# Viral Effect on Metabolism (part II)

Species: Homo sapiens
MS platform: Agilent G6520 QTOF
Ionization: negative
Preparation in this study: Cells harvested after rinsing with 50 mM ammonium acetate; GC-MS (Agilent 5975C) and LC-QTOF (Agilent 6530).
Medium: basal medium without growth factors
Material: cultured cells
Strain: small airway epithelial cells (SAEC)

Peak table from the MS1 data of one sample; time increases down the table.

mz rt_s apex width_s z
408.010 1210 1.3e3 22 -
760.193 1210 9.6e2 20 -
134.047 1212 2.6e3 20 -
346.055 1212 2.0e3 18 -
134.969 1212 1.4e3 21 -
263.976 1212 1.2e3 16 -
551.939 1212 9.7e2 15 -
623.944 1213 1.8e3 20 1
448.000 1214 1.8e3 22 -
365.231 1214 1.3e3 8 -
588.976 1214 1.2e3 20 -
188.938 1215 1.1e3 24 -
234.920 1217 1.2e3 4 -
132.995 1217 1.2e3 8 -
609.357 1217 1.1e3 7 -
396.863 1217 9.5e2 8 -
475.301 1221 1.0e3 62 -
365.238 1222 1.1e3 8 -
196.993 1222 9.8e2 45 -
418.251 1222 9.7e2 37 -
270.883 1223 9.3e2 15 -
359.201 1225 9.4e2 89 -
176.933 1226 1.3e3 13 -
186.980 1228 1.2e3 21 -
177.041 1229 2.5e3 8 1
214.915 1229 1.3e3 17 -
220.887 1230 1.1e3 91 -
253.216 1230 9.4e2 55 -
175.163 1231 1.2e3 31 -
176.979 1231 1.1e3 30 -
435.286 1233 2.2e3 152 -
489.278 1233 1.1e3 11 -
210.916 1235 2.6e3 10 -
253.071 1235 1.1e3 39 -
270.879 1235 9.3e2 21 -
473.279 1236 2.1e3 109 -
275.105 1236 9.6e2 46 -
599.378 1239 1.3e3 102 -
132.996 1239 1.1e3 70 -
463.288 1240 1.1e3 21 -
188.941 1240 1.0e3 8 -
297.202 1241 1.1e3 53 -
489.277 1242 1.3e3 36 1
347.212 1244 1.2e3 133 -
365.238 1244 1.1e3 8 -
275.108 1244 9.7e2 11 -
247.054 1245 2.7e3 10 -
177.043 1245 2.3e3 16 -
285.048 1245 2.3e3 6 -
248.972 1245 1.9e3 41 -
461.287 1245 1.4e3 65 -
312.987 1245 1.3e3 10 -
477.331 1245 9.4e2 80 -
205.052 1246 9.3e2 40 -
249.023 1247 2.1e3 129 -
188.938 1248 1.3e3 24 -
318.261 1250 2.0e3 252 -
419.271 1250 9.3e2 19 -
409.280 1251 1.1e3 35 -
210.919 1253 2.5e3 67 -
325.017 1253 1.0e3 8 -
247.052 1254 2.5e3 7 -
352.858 1254 9.2e2 5 -
271.025 1255 9.2e2 9 -
196.996 1257 1.0e3 9 -
208.935 1258 1.8e3 75 -
123.035 1258 9.5e2 30 -
409.278 1259 1.0e3 28 -
463.292 1261 1.2e3 33 -
214.914 1261 1.1e3 22 -
463.989 1264 1.2e3 16 -
442.016 1265 2.1e3 16 -
581.924 1265 1.2e3 12 1
565.939 1266 1.2e3 11 -
559.938 1267 1.6e3 13 -
232.179 1267 1.0e3 25 -
260.918 1269 1.0e3 43 -
423.275 1270 1.7e3 111 -
463.284 1270 1.1e3 7 -
418.251 1270 1.0e3 18 -
193.056 1272 1.8e3 10 -
583.338 1272 1.4e3 12 -
505.991 1272 1.3e3 9 -
475.301 1272 1.0e3 29 -
288.911 1273 1.1e3 53 -
450.311 1276 1.4e3 12 -
176.977 1276 1.1e3 29 -
254.906 1276 1.1e3 13 -
352.860 1276 1.0e3 18 -
134.971 1277 1.3e3 57 -
234.923 1279 1.7e3 64 -
257.926 1279 1.4e3 12 -
275.104 1279 1.1e3 10 -
186.979 1280 1.7e3 29 -
173.077 1280 1.0e3 81 -
188.939 1281 1.2e3 26 -
176.979 1281 1.1e3 23 -
247.055 1284 2.8e3 34 -
214.912 1284 1.3e3 20 -
297.201 1284 1.2e3 40 -
419.273 1284 1.0e3 37 -
276.222 1285 1.7e3 66 -
365.237 1285 1.3e3 28 -
248.972 1286 1.6e3 33 -
380.901 1288 1.0e3 32 -
255.024 1288 1.0e3 27 -
347.214 1288 9.7e2 16 -
409.278 1288 9.4e2 40 -
134.970 1289 1.4e3 14 -
448.274 1289 9.3e2 11 -
235.179 1291 9.7e2 42 -
499.271 1291 9.2e2 43 -
176.975 1292 1.1e3 17 -
271.022 1292 9.9e2 19 -
247.053 1293 2.3e3 11 -
463.293 1294 1.1e3 7 -
293.889 1295 1.0e3 43 -
188.935 1295 9.3e2 8 -
171.138 1296 1.5e3 216 -
312.986 1296 1.1e3 43 -
380.904 1298 1.3e3 6 -
123.034 1298 1.1e3 51 -
448.269 1298 9.6e2 63 -
208.936 1300 2.1e3 7 -
198.955 1300 1.5e3 109 -
270.883 1300 1.1e3 12 -
489.272 1300 1.0e3 10 -
116.996 1303 9.8e2 5 -
171.137 1304 1.2e3 10 -
461.291 1304 1.1e3 12 -
176.930 1305 2.0e3 159 -
192.069 1305 9.5e2 49 -
156.948 1306 3.0e3 198 -
288.910 1307 1.3e3 26 -
463.287 1307 1.2e3 11 -
312.988 1309 1.0e3 16 -
132.997 1309 1.0e3 17 -
176.978 1309 9.3e2 14 -
583.343 1313 9.8e2 37 -
432.267 1314 1.0e3 20 -
473.280 1316 1.7e3 67 -
134.970 1316 1.3e3 17 -
167.024 1317 1.4e3 84 -
173.077 1318 1.1e3 15 -
195.033 1319 9.4e2 12 -
450.310 1320 1.1e3 10 -
175.163 1321 1.1e3 96 -
174.057 1323 1.7e3 9 -
304.169 1324 9.5e2 24 -
391.249 1327 1.1e3 25 -
275.106 1327 9.7e2 71 -
398.860 1327 9.6e2 7 -
294.894 1329 9.9e2 6 -
176.979 1331 1.2e3 13 -
123.035 1331 1.0e3 13 -
274.881 1332 1.4e3 43 -
171.138 1334 1.3e3 189 -
264.951 1334 1.1e3 10 -
198.954 1335 1.7e3 49 -
380.902 1337 1.2e3 33 -
450.316 1339 1.1e3 13 -
188.940 1339 9.9e2 8 -
297.027 1339 9.2e2 46 -
263.037 1341 1.2e3 35 -
380.901 1342 1.2e3 25 -
599.376 1344 9.5e2 42 -
253.070 1345 1.5e3 103 -
582.365 1346 1.1e3 11 -
196.905 1347 1.1e3 34 -
214.914 1348 1.6e3 56 -
195.032 1348 1.0e3 19 -
473.273 1349 1.2e3 10 -
358.879 1350 1.5e3 83 -
450.311 1350 1.1e3 11 -
188.940 1350 9.8e2 7 -
1177.240 1351 1.4e3 4 -
1034.993 1351 1.4e3 7 -
1041.042 1351 1.4e3 17 -
337.234 1351 1.4e3 50 -
253.218 1351 1.3e3 10 -
325.019 1351 1.0e3 13 -
241.217 1351 9.5e2 46 -
881.025 1352 1.3e3 193 -
461.289 1352 9.8e2 89 -
196.993 1353 1.2e3 31 -
255.023 1355 1.1e3 13 -
456.830 1355 9.5e2 50 1
380.904 1358 1.5e3 5 -
176.977 1358 1.1e3 20 -
254.905 1359 1.2e3 66 -
274.882 1360 1.6e3 7 -
271.026 1360 1.4e3 64 -
318.261 1361 1.5e3 54 -
191.021 1362 1.0e3 48 -
432.265 1362 1.0e3 56 -
188.939 1363 9.2e2 9 -
175.163 1365 1.4e3 36 -
380.900 1365 1.2e3 17 -
398.862 1366 1.4e3 42 -
450.317 1367 1.1e3 8 -
254.907 1368 1.2e3 7 -
275.106 1369 1.2e3 152 -
423.278 1369 1.1e3 12 -
255.022 1369 9.7e2 23 -
263.037 1370 1.3e3 12 -
439.873 1370 1.1e3 67 -
272.880 1371 9.4e2 34 -
288.912 1372 1.6e3 59 -
209.069 1372 1.5e3 148 -
214.913 1372 1.3e3 14 -
298.912 1372 9.9e2 13 -
706.989 1372 9.3e2 7 -
192.069 1373 9.2e2 57 -
475.840 1375 1.1e3 48 -
284.267 1376 1.7e3 34 -
441.871 1378 9.3e2 21 -
370.867 1380 1.5e3 57 -
176.973 1380 1.1e3 16 -
312.900 1381 9.6e2 58 -
271.028 1382 1.2e3 9 -
253.072 1384 1.3e3 24 -
412.824 1384 1.0e3 42 -
132.997 1385 1.1e3 66 -
198.953 1386 1.7e3 16 -
364.237 1388 1.0e3 58 -
234.922 1389 2.9e3 115 -
195.032 1389 1.1e3 37 -
276.222 1389 9.8e2 66 -
450.311 1390 1.0e3 26 -
247.055 1392 2.6e3 34 -
475.841 1393 1.4e3 17 -
196.903 1394 1.4e3 28 -
271.026 1395 1.2e3 11 -
117.000 1396 9.8e2 8 -
114.926 1398 1.4e3 268 -
263.039 1399 1.4e3 45 -
132.995 1399 1.3e3 7 -
473.277 1400 1.3e3 31 -
116.072 1400 1.1e3 36 -
247.057 1401 2.6e3 18 -
325.020 1402 9.4e2 15 -
209.070 1404 1.2e3 8 -
196.903 1405 1.2e3 14 -
312.898 1405 1.1e3 4 -
439.872 1405 1.1e3 11 -
198.955 1406 1.8e3 88 -
209.067 1407 1.2e3 6 -
337.234 1407 1.1e3 10 -
358.879 1408 2.1e3 240 -
271.027 1409 1.4e3 18 -
132.936 1410 2.6e3 498 -
270.881 1411 1.7e3 134 -
318.887 1411 1.5e3 102 -
253.073 1411 1.3e3 8 -
780.028 1411 1.1e3 314 -
288.909 1412 1.5e3 22 -
176.976 1412 1.0e3 24 -
374.853 1412 9.5e2 85 -
450.314 1413 1.1e3 6 -
354.855 1416 9.3e2 77 -
330.997 1418 1.1e3 102 -
450.308 1418 9.8e2 7 -
263.035 1421 1.1e3 11 -
297.029 1421 1.0e3 10 -
430.832 1422 9.8e2 15 -
260.919 1423 1.5e3 63 -
435.285 1423 1.3e3 118 1
249.023 1424 2.2e3 88 -
311.902 1424 1.0e3 10 -
599.375 1426 9.2e2 102 1
439.876 1427 1.1e3 41 -
192.069 1428 1.2e3 46 -
270.880 1429 1.6e3 25 -
500.837 1429 1.2e3 179 -
195.032 1431 1.1e3 50 -
288.912 1432 1.9e3 26 -
196.904 1432 1.2e3 27 -
983.997 1432 1.2e3 111 -
168.965 1433 1.1e3 134 -
205.053 1434 9.2e2 76 -
461.285 1436 1.1e3 13 -
284.267 1438 1.5e3 76 -
255.022 1438 1.3e3 46 -
254.905 1441 1.5e3 91 -
578.815 1442 1.3e3 224 -
297.028 1442 1.1e3 28 -
112.985 1442 1.0e3 24 -
176.978 1444 1.0e3 6 -
271.025 1445 1.5e3 22 -
380.902 1447 1.7e3 105 -
354.854 1449 1.1e3 12 -
188.937 1449 9.3e2 24 -
132.996 1450 1.2e3 89 -
441.871 1450 1.1e3 79 -
414.872 1452 2.3e3 214 -
253.070 1452 1.5e3 27 -
582.368 1452 1.2e3 156 -
247.056 1454 2.7e3 51 -
312.987 1454 1.6e3 103 -
271.078 1454 9.7e2 26 -
440.871 1455 2.5e3 275 -
412.823 1455 1.6e3 194 -
364.888 1455 1.2e3 69 -
374.854 1455 1.2e3 37 -
215.036 1455 9.6e2 55 -
294.890 1456 1.7e3 110 -
196.904 1456 1.4e3 10 -
583.337 1456 9.6e2 78 1
176.930 1459 2.4e3 225 -
325.023 1459 9.8e2 35 -
257.924 1461 3.0e3 298 -
456.830 1461 2.0e3 211 -
297.029 1461 9.7e2 27 -
271.029 1462 1.5e3 19 -
284.266 1462 1.4e3 13 -
473.280 1462 1.1e3 14 -
398.865 1463 1.8e3 12 -
318.261 1463 9.9e2 50 -
270.882 1465 1.8e3 29 -
461.288 1465 1.1e3 63 -
364.890 1466 1.0e3 15 -
176.974 1466 9.8e2 34 -
271.081 1468 1.0e3 12 -
337.234 1468 1.0e3 62 -
473.283 1469 1.1e3 5 -
195.033 1469 1.0e3 26 -
195.938 1470 9.4e2 7 -
227.201 1471 9.9e2 36 -
473.274 1472 1.1e3 18 -
535.808 1473 9.9e2 53 -
518.848 1476 2.0e3 230 -
312.900 1476 1.1e3 58 -
167.023 1477 9.4e2 8 -
116.997 1478 1.1e3 14 -
253.069 1480 1.4e3 28 -
356.993 1481 2.1e3 259 -
260.919 1483 1.6e3 105 -
450.314 1483 9.9e2 35 -
450.309 1486 9.2e2 7 -
249.021 1488 1.8e3 8 -
330.997 1489 1.4e3 50 -
311.902 1489 1.1e3 54 -
473.282 1490 1.1e3 15 -
494.938 1490 9.2e2 81 -
263.038 1492 1.3e3 46 -
196.904 1492 1.3e3 38 -
591.335 1492 9.9e2 108 -
293.890 1493 2.4e3 187 -
312.986 1493 2.0e3 84 -
517.849 1493 9.3e2 126 -
197.034 1493 9.3e2 18 -
216.918 1493 9.3e2 44 -
255.020 1494 1.4e3 9 -
439.873 1495 1.2e3 97 -
432.264 1495 1.0e3 81 -
354.859 1495 9.9e2 14 -
473.274 1496 1.1e3 22 -
195.033 1496 1.0e3 28 -
605.997 1496 9.2e2 111 -
325.022 1497 1.1e3 34 -
395.867 1498 2.2e3 214 -
192.903 1501 2.6e3 357 -
270.880 1502 1.7e3 39 -
606.001 1502 1.1e3 12 -
271.028 1503 1.6e3 44 -
176.976 1504 9.4e2 12 -
137.936 1507 1.6e3 123 -
196.906 1507 1.3e3 20 -
286.049 1507 1.2e3 12 -
285.097 1509 3.0e3 60 -
134.971 1509 1.8e3 308 -
94.981 1509 1.3e3 42 -
908.053 1511 9.7e2 160 -
249.023 1512 1.9e3 16 -
364.237 1512 9.8e2 58 -
434.970 1513 1.5e3 213 -
535.807 1513 1.0e3 88 -
448.986 1514 9.9e2 63 -
345.015 1515 1.2e3 35 -
116.997 1515 1.0e3 6 -
450.312 1515 9.5e2 15 -
605.994 1516 9.6e2 37 -
263.038 1518 1.2e3 27 -
475.840 1519 1.9e3 194 -
430.834 1520 1.0e3 95 -
354.855 1520 9.7e2 127 -
198.954 1521 1.4e3 57 -
380.904 1521 1.3e3 20 -
204.913 1521 1.1e3 109 -
397.864 1522 2.7e3 239 -
294.890 1522 2.1e3 77 1
249.021 1522 2.1e3 13 -
398.862 1522 2.0e3 200 -
312.901 1522 1.2e3 55 -
205.053 1522 9.4e2 83 -
274.881 1524 2.5e3 232 -
121.130 1524 1.3e3 134 -
450.316 1526 9.5e2 13 -
337.232 1527 9.7e2 46 -
196.909 1528 1.4e3 10 -
